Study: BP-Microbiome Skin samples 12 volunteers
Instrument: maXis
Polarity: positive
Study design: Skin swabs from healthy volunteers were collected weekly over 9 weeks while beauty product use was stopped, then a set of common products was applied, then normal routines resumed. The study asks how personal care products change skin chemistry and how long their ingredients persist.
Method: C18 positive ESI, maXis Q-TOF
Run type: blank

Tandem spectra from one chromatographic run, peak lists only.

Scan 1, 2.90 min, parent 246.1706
211.138 (100),
212.137 (71),
81.075 (70),
107.090 (68),
101.065 (67),
237.025 (67),
123.079 (65),
193.120 (65),
99.080 (62),
127.107 (62),
151.117 (59),
209.156 (57),
230.149 (55),
135.118 (54)

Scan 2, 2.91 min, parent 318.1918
265.142 (100),
285.170 (78),
193.166 (65),
235.170 (57),
299.163 (57),
305.116 (54),
151.039 (51),
167.104 (49),
282.183 (49),
241.086 (48),
225.111 (47),
285.046 (46),
279.135 (45),
114.053 (44)

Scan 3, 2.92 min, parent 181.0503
181.051 (100),
108.024 (12),
100.012 (12),
163.037 (10),
153.096 (9),
164.042 (9),
110.038 (8),
138.035 (8),
165.018 (8),
139.988 (7),
171.064 (7),
89.920 (7),
112.017 (7),
153.054 (6)

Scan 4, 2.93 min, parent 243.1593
207.102 (100),
143.107 (93),
243.158 (79),
125.095 (72),
225.133 (72),
167.103 (62),
161.094 (59),
179.071 (55),
175.005 (54),
124.088 (53),
207.143 (53),
105.071 (51),
149.094 (51),
237.035 (50)

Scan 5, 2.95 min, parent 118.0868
118.087 (100),
99.959 (11)

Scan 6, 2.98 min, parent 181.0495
181.052 (100),
139.095 (39),
151.110 (36),
159.968 (36),
129.067 (35),
85.028 (34),
171.978 (33),
121.101 (31),
85.104 (30),
163.106 (30),
149.987 (30),
163.131 (28),
142.032 (27),
98.987 (23)

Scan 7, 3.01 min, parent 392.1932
392.196 (100),
177.093 (97),
260.145 (71),
193.088 (55),
253.085 (50),
249.084 (42),
167.037 (41),
262.083 (40),
377.339 (40),
219.143 (39),
261.154 (39),
372.244 (38),
249.109 (36),
339.182 (36)

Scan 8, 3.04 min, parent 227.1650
209.154 (100),
127.113 (64),
227.168 (50),
109.101 (48),
85.065 (28),
151.111 (27),
149.132 (26),
173.132 (25),
127.076 (25),
123.081 (23),
197.104 (20),
163.146 (20),
209.088 (17),
120.016 (16)

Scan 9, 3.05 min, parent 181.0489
159.968 (100),
111.045 (92),
139.055 (88),
149.032 (86),
107.071 (72),
142.984 (67),
138.037 (65),
161.212 (64),
162.059 (64),
125.060 (60),
84.961 (59),
159.056 (59),
159.988 (59),
112.958 (58)

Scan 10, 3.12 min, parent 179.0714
179.072 (100),
147.045 (31),
161.058 (29),
159.970 (27),
137.056 (24),
136.078 (22),
161.114 (18),
139.069 (18),
162.910 (17),
91.057 (16),
119.049 (15),
115.978 (12),
162.008 (11),
87.057 (4)

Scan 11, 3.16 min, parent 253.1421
253.143 (100),
237.165 (27),
87.096 (27),
164.021 (25),
153.130 (24),
191.109 (24),
137.883 (23),
95.092 (21),
218.129 (21),
141.980 (20),
235.128 (20),
209.084 (19),
236.203 (19),
236.035 (15)

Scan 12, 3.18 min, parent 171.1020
153.091 (100),
110.060 (88),
148.027 (61),
115.053 (57),
152.118 (54),
153.130 (43),
148.981 (18),
109.109 (14)

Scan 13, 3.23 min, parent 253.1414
253.140 (100),
236.077 (18),
186.033 (16),
201.087 (16),
119.049 (16),
219.098 (15),
121.062 (15),
225.122 (14),
97.101 (14),
124.081 (14),
243.965 (14),
139.071 (13),
207.100 (13),
224.166 (13)

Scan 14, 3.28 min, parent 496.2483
317.179 (100),
133.063 (89),
316.162 (89),
107.051 (76),
281.154 (48),
118.085 (46),
350.098 (46),
298.154 (44),
209.041 (41),
366.200 (38),
475.082 (38),
149.062 (38),
183.097 (37),
236.068 (37)

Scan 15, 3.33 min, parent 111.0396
74.977 (100),
99.013 (89),
82.065 (85),
105.016 (72),
106.017 (25)

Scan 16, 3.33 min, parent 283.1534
181.117 (100),
95.958 (97),
166.128 (85),
91.057 (82),
209.056 (81),
147.080 (79),
246.112 (78),
267.157 (76),
116.059 (75),
163.106 (75),
245.118 (72),
255.100 (72),
151.097 (67),
153.086 (67)

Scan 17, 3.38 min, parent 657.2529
181.050 (100),
199.056 (22),
325.087 (18),
343.101 (17),
279.140 (15),
219.075 (13),
246.088 (12),
344.106 (10),
418.152 (10),
205.119 (10),
496.233 (9),
346.174 (9),
148.014 (8),
343.153 (8)

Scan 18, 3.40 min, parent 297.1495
197.063 (100),
279.139 (77),
211.079 (62),
297.153 (56),
105.036 (52),
251.107 (51),
200.085 (48),
150.070 (46),
261.151 (46),
101.035 (46),
177.086 (41),
183.082 (41),
199.076 (41),
208.082 (41)

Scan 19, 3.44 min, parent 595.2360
151.039 (100),
265.142 (72),
291.084 (69),
169.049 (64),
313.103 (63),
501.420 (55),
593.336 (51),
237.148 (50),
391.166 (50),
179.081 (49),
215.115 (49),
127.049 (48),
247.129 (46),
233.077 (43)

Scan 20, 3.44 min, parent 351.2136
351.211 (100),
349.162 (32),
127.042 (23),
287.205 (23),
195.105 (21),
305.179 (21),
109.064 (21),
307.252 (21),
333.208 (21),
162.104 (20),
151.097 (19),
101.061 (19),
165.108 (19),
149.056 (18)

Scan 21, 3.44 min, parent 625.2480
181.049 (100),
163.078 (45),
622.025 (36),
337.167 (35),
323.193 (31),
409.208 (30),
559.630 (27),
108.022 (26),
358.985 (26),
466.219 (26),
413.242 (25),
187.073 (25),
413.131 (25),
342.260 (25)

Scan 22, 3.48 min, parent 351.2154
351.221 (100),
112.860 (18),
349.207 (17),
191.121 (16),
225.096 (16),
167.068 (14),
183.105 (14),
349.162 (14),
274.074 (13),
277.113 (13),
286.171 (13),
271.165 (13),
278.140 (13),
307.151 (13)

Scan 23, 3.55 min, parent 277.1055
277.107 (100),
237.105 (21),
167.032 (21),
218.108 (21),
217.976 (19),
208.054 (19),
233.172 (18),
258.193 (17),
113.995 (17),
261.192 (17),
183.134 (16),
117.070 (14),
231.116 (13),
192.073 (13)

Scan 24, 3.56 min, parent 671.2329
181.051 (100),
343.105 (55),
325.093 (41),
131.091 (20),
493.288 (20),
345.113 (17),
387.901 (17),
199.059 (17),
182.054 (16),
271.093 (16),
257.114 (15),
200.065 (15),
285.069 (15),
387.200 (15)

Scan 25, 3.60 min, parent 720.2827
181.048 (100),
673.253 (32),
199.062 (32),
177.091 (31),
343.102 (21),
230.071 (21),
491.132 (20),
344.104 (20),
313.146 (19),
347.207 (19),
138.065 (19),
182.052 (19),
265.139 (19),
283.146 (19)

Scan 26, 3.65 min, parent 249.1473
249.147 (100),
185.109 (31),
95.098 (29),
233.085 (28),
129.067 (26),
236.145 (25),
221.081 (22),
117.092 (20),
126.058 (20),
189.104 (20),
238.829 (20),
175.108 (19),
141.081 (18),
202.132 (18)

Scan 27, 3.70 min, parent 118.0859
118.088 (100),
113.966 (9)

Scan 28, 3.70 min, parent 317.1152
317.115 (100),
149.061 (65),
267.088 (51),
260.100 (46),
167.029 (41),
225.929 (41),
185.036 (40),
299.180 (40),
201.006 (38),
301.050 (38),
150.073 (36),
309.050 (36),
267.033 (35),
99.046 (35)

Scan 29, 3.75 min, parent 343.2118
181.048 (100),
271.214 (94),
325.196 (79),
233.160 (76),
291.041 (64),
163.116 (63),
179.063 (61),
278.177 (58),
303.895 (57),
321.767 (57),
153.093 (55),
290.147 (55),
165.090 (52),
151.076 (49)

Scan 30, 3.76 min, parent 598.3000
184.075 (100),
598.296 (88),
307.163 (31),
595.342 (19),
243.103 (18),
133.052 (18),
165.095 (16),
175.068 (16),
161.013 (15),
358.134 (15),
153.093 (14),
325.164 (14),
482.538 (14),
215.066 (14)

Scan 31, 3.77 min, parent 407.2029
407.202 (100),
251.128 (49),
405.183 (41),
373.178 (32),
225.156 (25),
235.089 (25),
99.044 (24),
153.059 (23),
204.067 (23),
219.099 (23),
276.240 (23),
166.090 (22),
221.081 (22),
371.136 (22)

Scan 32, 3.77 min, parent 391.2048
391.210 (100),
175.071 (51),
171.113 (34),
227.146 (33),
347.140 (33),
335.184 (33),
359.210 (32),
167.070 (32),
217.148 (32),
113.139 (30),
314.078 (30),
149.019 (29),
247.074 (28),
353.144 (26)

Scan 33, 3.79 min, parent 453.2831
451.232 (100),
451.266 (71),
436.277 (59),
227.179 (56),
101.063 (55),
210.121 (54),
300.123 (53),
417.153 (50),
303.196 (49),
151.041 (47),
435.194 (47),
435.297 (47),
137.095 (46),
201.124 (46)

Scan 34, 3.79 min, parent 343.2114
309.205 (100),
211.102 (93),
309.173 (74),
181.052 (72),
153.091 (63),
269.084 (61),
209.076 (59),
245.150 (59),
327.178 (57),
193.122 (56),
279.056 (55),
209.113 (53),
119.079 (52),
281.055 (52)

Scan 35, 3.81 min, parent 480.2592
283.170 (100),
107.048 (45),
206.117 (41),
465.331 (37),
463.271 (36),
297.172 (35),
227.030 (34),
121.066 (32),
425.212 (31),
140.070 (31),
265.152 (31),
123.038 (30),
134.088 (30),
168.107 (30)

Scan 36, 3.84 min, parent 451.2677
451.264 (100),
193.128 (31),
449.249 (31),
189.123 (31),
415.267 (30),
137.065 (29),
363.224 (29),
156.922 (29),
221.170 (27),
434.261 (27),
157.094 (24),
154.079 (24),
213.921 (23),
245.148 (23)

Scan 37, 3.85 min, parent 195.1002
195.102 (100),
133.102 (47),
179.124 (43),
149.095 (39),
184.061 (37),
115.980 (36),
117.092 (35),
177.120 (31)

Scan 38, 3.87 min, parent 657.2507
181.049 (100),
343.098 (44),
389.155 (37),
550.212 (37),
283.119 (37),
311.126 (36),
281.132 (35),
531.277 (35),
198.049 (34),
231.073 (34),
137.058 (32),
191.066 (32),
249.097 (32),
140.060 (32)

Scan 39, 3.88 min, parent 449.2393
227.130 (100),
97.104 (93),
413.256 (81),
176.122 (75),
433.213 (73),
111.081 (72),
321.139 (67),
413.214 (67),
432.254 (62),
97.064 (61),
185.133 (60),
207.100 (60),
190.117 (59),
183.102 (58)

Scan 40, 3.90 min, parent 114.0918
114.092 (100),
113.036 (18)

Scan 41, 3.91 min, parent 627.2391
209.085 (100),
181.085 (91),
191.070 (56),
325.110 (52),
610.882 (49),
195.105 (46),
93.036 (45),
125.102 (45),
238.150 (44),
273.156 (42),
313.108 (42),
134.035 (40),
210.091 (40),
513.187 (40)

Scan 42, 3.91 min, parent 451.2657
451.264 (100),
449.249 (46),
393.199 (38),
449.214 (33),
163.080 (32),
215.080 (26),
173.072 (26),
364.190 (26),
431.242 (26),
181.095 (24),
184.107 (23),
163.035 (22),
435.279 (22),
414.230 (22)

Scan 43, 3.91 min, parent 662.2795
209.081 (100),
181.051 (73),
417.147 (70),
208.102 (50),
209.107 (50),
433.238 (49),
627.340 (48),
325.085 (44),
418.156 (44),
275.048 (43),
349.169 (43),
397.117 (43),
223.152 (42),
346.122 (42)

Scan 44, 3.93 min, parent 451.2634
451.263 (100),
449.242 (78),
449.214 (66),
393.226 (39),
431.218 (39),
303.099 (34),
134.116 (33),
245.165 (31),
167.068 (30),
209.110 (29),
449.059 (29),
203.111 (27),
401.256 (27),
171.105 (27)

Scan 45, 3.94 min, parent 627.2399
209.079 (100),
501.166 (68),
292.066 (64),
245.143 (63),
399.248 (62),
610.339 (59),
337.214 (58),
591.343 (58),
181.050 (57),
317.133 (57),
564.154 (56),
181.090 (55),
356.072 (55),
99.044 (53)

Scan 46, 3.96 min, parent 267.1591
267.156 (100),
85.032 (33),
121.097 (33),
250.152 (33),
249.113 (30),
218.088 (29),
189.096 (24),
251.181 (24),
85.098 (23),
189.131 (20),
98.987 (19),
155.080 (15),
181.077 (12)

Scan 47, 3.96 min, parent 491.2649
212.096 (100),
227.130 (100),
418.217 (94),
197.084 (93),
212.154 (86),
191.108 (83),
225.048 (82),
436.293 (82),
476.248 (79),
471.248 (78),
259.069 (75),
333.156 (74),
217.067 (73),
225.108 (73)

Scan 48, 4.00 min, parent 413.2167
413.216 (100),
151.112 (49),
184.083 (42),
411.224 (41),
335.228 (36),
239.165 (33),
342.974 (33),
169.137 (32),
395.210 (32),
195.144 (31),
99.044 (31),
209.113 (31),
245.088 (31),
340.255 (28)

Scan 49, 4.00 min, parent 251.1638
251.167 (100),
101.059 (56),
217.164 (47),
173.132 (39),
173.077 (38),
161.094 (36),
147.119 (34),
113.866 (33),
210.974 (31),
127.078 (30),
131.051 (25),
198.116 (23),
193.208 (11)

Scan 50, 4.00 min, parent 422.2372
387.202 (100),
217.102 (88),
125.094 (64),
199.095 (63),
243.122 (60),
385.217 (57),
228.132 (50),
225.122 (42),
189.139 (40),
209.179 (39),
151.097 (37),
143.105 (35),
217.146 (35),
262.988 (34)

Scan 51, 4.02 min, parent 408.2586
373.221 (100),
355.204 (43),
374.226 (41),
231.120 (40),
389.284 (32),
149.102 (28),
175.100 (24),
119.003 (24),
123.047 (23),
203.134 (22),
235.153 (22),
183.099 (21),
151.080 (21),
84.087 (20)

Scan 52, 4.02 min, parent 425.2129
425.216 (100),
338.168 (26),
423.225 (23),
351.070 (22),
227.033 (20),
157.101 (20),
208.177 (19),
218.141 (19),
423.255 (19),
233.176 (19),
277.103 (19),
125.096 (18),
274.176 (18),
373.198 (18)

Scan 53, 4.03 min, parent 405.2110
227.128 (100),
373.222 (89),
245.140 (45),
227.167 (40),
388.211 (38),
93.073 (34),
383.189 (33),
231.125 (33),
249.153 (32),
217.141 (32),
190.111 (31),
203.134 (31),
368.250 (30),
144.074 (29)

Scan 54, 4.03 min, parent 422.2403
243.123 (100),
385.217 (86),
227.130 (81),
142.101 (77),
387.202 (75),
330.213 (74),
173.098 (72),
233.121 (71),
388.209 (71),
163.112 (70),
217.100 (70),
185.106 (69),
193.210 (68),
175.118 (67)

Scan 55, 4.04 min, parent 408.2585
373.222 (100),
245.140 (39),
157.091 (34),
125.090 (30),
373.299 (25),
374.226 (23),
355.206 (22),
389.108 (21),
264.071 (21),
248.927 (19),
175.131 (19),
376.155 (19),
156.072 (18),
237.148 (18)

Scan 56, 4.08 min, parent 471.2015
309.144 (100),
469.228 (37),
118.092 (23),
125.060 (22),
262.139 (21),
309.196 (21),
97.101 (21),
216.113 (19),
439.013 (19),
161.058 (19),
292.195 (18),
321.132 (18),
394.266 (18),
469.273 (18)

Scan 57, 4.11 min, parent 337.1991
337.199 (100),
151.075 (22),
93.088 (19),
178.111 (19),
139.074 (17),
145.069 (17),
247.237 (17),
185.112 (16),
268.093 (16),
236.197 (16),
232.132 (15),
263.959 (14),
321.214 (14),
335.191 (14)

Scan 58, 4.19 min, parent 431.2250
227.128 (100),
143.109 (39),
413.213 (34),
395.241 (32),
128.113 (30),
157.074 (27),
189.126 (27),
188.115 (25),
244.136 (25),
131.087 (24),
246.165 (23),
377.260 (23),
125.104 (23),
107.085 (22)

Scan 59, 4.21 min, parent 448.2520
227.126 (100),
413.219 (74),
243.124 (45),
245.137 (41),
411.199 (39),
414.217 (36),
335.187 (32),
151.046 (31),
141.098 (29),
244.141 (29),
411.276 (28),
428.271 (27),
189.112 (27),
99.082 (26)

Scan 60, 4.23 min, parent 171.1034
99.045 (100),
97.098 (90),
155.104 (89),
107.088 (82),
153.059 (79),
101.025 (76),
94.036 (75),
81.036 (67),
108.100 (57)

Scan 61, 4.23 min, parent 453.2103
453.208 (100),
451.264 (28),
295.166 (14),
402.711 (13),
163.113 (11),
332.717 (11),
179.073 (11),
141.055 (10),
237.142 (10),
136.876 (10),
309.162 (10),
416.244 (10),
193.127 (10),
339.105 (10)

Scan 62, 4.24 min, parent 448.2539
189.115 (100),
227.129 (73),
123.080 (67),
413.219 (65),
393.268 (62),
261.106 (55),
245.138 (52),
335.184 (52),
433.243 (49),
184.072 (46),
228.128 (42),
301.088 (40),
235.132 (38),
289.179 (38)

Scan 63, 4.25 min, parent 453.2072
451.260 (100),
251.131 (56),
294.150 (50),
435.268 (44),
257.118 (43),
146.103 (40),
310.106 (39),
430.990 (39),
166.103 (38),
335.180 (37),
149.134 (36),
250.999 (36),
203.029 (35),
233.090 (35)

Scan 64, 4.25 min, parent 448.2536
227.131 (100),
413.218 (71),
245.139 (67),
125.098 (65),
442.398 (57),
429.262 (52),
393.218 (48),
251.125 (45),
371.082 (44),
391.154 (44),
123.080 (43),
360.093 (42),
165.090 (40),
391.209 (40)

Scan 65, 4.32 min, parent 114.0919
114.095 (100),
102.028 (19)

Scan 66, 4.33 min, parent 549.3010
549.293 (100),
526.996 (71),
531.185 (56),
489.252 (55),
547.285 (53),
245.140 (51),
218.173 (51),
163.075 (50),
193.127 (49),
431.258 (48),
494.348 (48),
547.646 (48),
201.056 (47),
313.124 (45)

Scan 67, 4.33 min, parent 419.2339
385.218 (100),
217.150 (92),
419.230 (87),
125.092 (86),
227.126 (85),
285.173 (78),
399.135 (75),
212.151 (67),
387.294 (67),
121.101 (66),
167.083 (62),
230.164 (61),
351.208 (60),
403.230 (60)

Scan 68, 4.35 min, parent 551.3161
551.312 (100),
549.314 (64),
391.211 (34),
178.032 (32),
335.152 (31),
129.094 (30),
153.066 (29),
517.308 (29),
184.115 (29),
465.219 (29),
253.170 (28),
462.252 (28),
235.989 (28),
501.602 (28)

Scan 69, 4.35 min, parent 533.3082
531.293 (100),
153.093 (99),
263.055 (90),
111.083 (89),
208.114 (81),
95.086 (73),
166.092 (72),
257.086 (71),
193.130 (70),
387.196 (69),
515.279 (67),
422.154 (66),
358.074 (63),
460.284 (63)

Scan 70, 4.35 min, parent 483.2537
483.259 (100),
137.062 (79),
481.262 (77),
203.148 (55),
140.112 (54),
445.263 (51),
454.209 (49),
138.056 (48),
160.050 (45),
165.092 (45),
175.107 (45),
181.125 (45),
221.054 (45),
267.157 (45)

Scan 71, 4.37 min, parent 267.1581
267.157 (100),
192.156 (42),
233.157 (41),
152.074 (39),
99.040 (38),
238.122 (35),
251.169 (35),
143.108 (34),
249.139 (33),
161.093 (32),
179.004 (31),
159.046 (29),
109.028 (29),
191.141 (27)

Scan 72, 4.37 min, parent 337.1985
337.200 (100),
151.114 (61),
99.046 (54),
153.056 (53),
205.128 (53),
323.198 (53),
179.078 (51),
335.202 (51),
138.065 (44),
174.007 (44),
222.152 (42),
319.222 (42),
177.057 (41),
167.072 (40)

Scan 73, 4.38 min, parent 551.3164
551.319 (100),
549.302 (56),
166.098 (36),
533.302 (34),
189.115 (31),
168.087 (30),
336.102 (29),
217.088 (27),
194.087 (26),
434.220 (26),
275.078 (26),
454.273 (26),
549.376 (26),
549.215 (24)

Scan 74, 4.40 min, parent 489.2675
471.255 (100),
301.171 (99),
227.128 (94),
238.052 (66),
245.142 (65),
225.122 (61),
472.261 (60),
191.119 (58),
269.178 (57),
460.753 (55),
97.103 (54),
452.305 (53),
113.061 (52),
143.109 (52)

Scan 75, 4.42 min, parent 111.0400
90.523 (100),
88.024 (52),
108.539 (44),
98.514 (37),
99.016 (32),
96.011 (31),
99.530 (29),
108.520 (29),
96.171 (22)

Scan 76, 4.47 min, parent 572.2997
140.068 (100),
183.151 (27),
201.123 (25),
213.114 (24),
303.057 (24),
299.114 (23),
126.143 (22),
185.133 (22),
225.084 (22),
279.155 (21),
202.137 (20),
295.190 (20),
453.121 (20),
210.083 (19)

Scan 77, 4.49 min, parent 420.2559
385.228 (100),
161.136 (99),
231.125 (96),
227.125 (87),
112.047 (80),
259.162 (80),
245.144 (78),
85.063 (68),
213.110 (66),
321.788 (65),
403.236 (65),
125.098 (64),
414.757 (63),
149.025 (62)

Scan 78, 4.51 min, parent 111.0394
88.025 (100),
89.943 (76),
106.015 (69),
108.014 (60),
99.009 (14)

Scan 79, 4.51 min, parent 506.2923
227.128 (100),
471.249 (68),
140.072 (66),
334.122 (66),
183.113 (65),
125.096 (62),
293.199 (62),
453.155 (59),
503.257 (59),
137.128 (56),
209.073 (55),
246.141 (55),
132.111 (54),
277.189 (54)

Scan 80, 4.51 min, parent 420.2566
385.220 (100),
245.142 (96),
402.258 (87),
153.064 (79),
287.188 (79),
227.131 (76),
97.103 (71),
285.190 (62),
119.090 (60),
195.172 (60),
162.097 (58),
191.105 (58),
403.214 (58),
127.145 (57)

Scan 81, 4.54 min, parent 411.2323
141.067 (100),
332.235 (97),
173.158 (93),
183.137 (90),
191.102 (90),
391.213 (88),
392.342 (88),
183.102 (87),
144.089 (85),
165.095 (84),
395.882 (84),
409.210 (84),
211.145 (82),
309.179 (82)

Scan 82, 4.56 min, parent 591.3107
249.149 (100),
589.279 (96),
290.143 (87),
285.035 (69),
181.122 (68),
109.064 (66),
248.147 (64),
365.193 (63),
477.249 (63),
555.274 (63),
449.114 (61),
225.116 (60),
211.110 (58),
349.154 (58)

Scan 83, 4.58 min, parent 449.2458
449.252 (100),
151.075 (99),
227.131 (73),
447.251 (66),
387.725 (63),
99.042 (58),
163.083 (56),
250.165 (56),
333.207 (55),
305.168 (53),
351.226 (53),
285.294 (51),
189.112 (50),
361.143 (50)

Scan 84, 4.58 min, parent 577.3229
232.126 (100),
207.077 (93),
95.084 (84),
249.156 (84),
153.098 (81),
173.135 (81),
155.067 (80),
279.169 (80),
147.085 (76),
313.202 (76),
160.088 (75),
204.081 (75),
111.053 (72),
397.276 (71)

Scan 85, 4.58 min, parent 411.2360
411.238 (100),
87.042 (78),
323.177 (63),
334.206 (53),
197.127 (49),
187.083 (47),
93.073 (44),
200.941 (44),
107.047 (42),
406.225 (40),
409.268 (40),
125.091 (38),
163.070 (37),
357.239 (37)

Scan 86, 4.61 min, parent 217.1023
217.104 (100),
171.069 (48),
206.080 (48),
199.113 (40),
202.225 (30),
156.989 (29),
77.917 (26),
201.116 (9)

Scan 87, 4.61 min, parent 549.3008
235.089 (100),
195.016 (82),
199.132 (75),
325.124 (66),
125.102 (65),
359.215 (65),
413.963 (63),
385.169 (61),
421.240 (61),
253.139 (60),
530.343 (60),
89.992 (59),
132.136 (59),
504.161 (59)

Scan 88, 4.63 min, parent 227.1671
149.060 (100),
151.117 (55),
181.162 (50),
204.132 (50),
173.135 (45),
181.087 (45),
129.096 (45),
177.054 (45),
176.051 (43),
125.091 (42),
161.970 (42),
123.080 (40),
175.110 (38),
175.147 (37)

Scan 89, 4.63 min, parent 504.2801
423.270 (100),
164.070 (96),
139.104 (92),
397.149 (89),
167.147 (88),
502.268 (88),
209.148 (86),
125.093 (85),
211.223 (85),
245.141 (85),
416.252 (82),
467.300 (82),
165.087 (80),
255.180 (80)

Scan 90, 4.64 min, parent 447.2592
259.157 (100),
429.254 (82),
445.276 (69),
245.138 (60),
177.062 (59),
423.376 (57),
157.084 (55),
411.236 (53),
111.049 (49),
125.102 (49),
133.061 (49),
149.098 (46),
125.142 (45),
86.957 (44)

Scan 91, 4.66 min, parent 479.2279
479.229 (100),
133.100 (89),
273.166 (84),
183.108 (82),
477.173 (80),
106.876 (78),
305.165 (74),
155.109 (72),
387.193 (72),
207.133 (71),
223.134 (71),
433.305 (71),
123.047 (70),
163.075 (69)
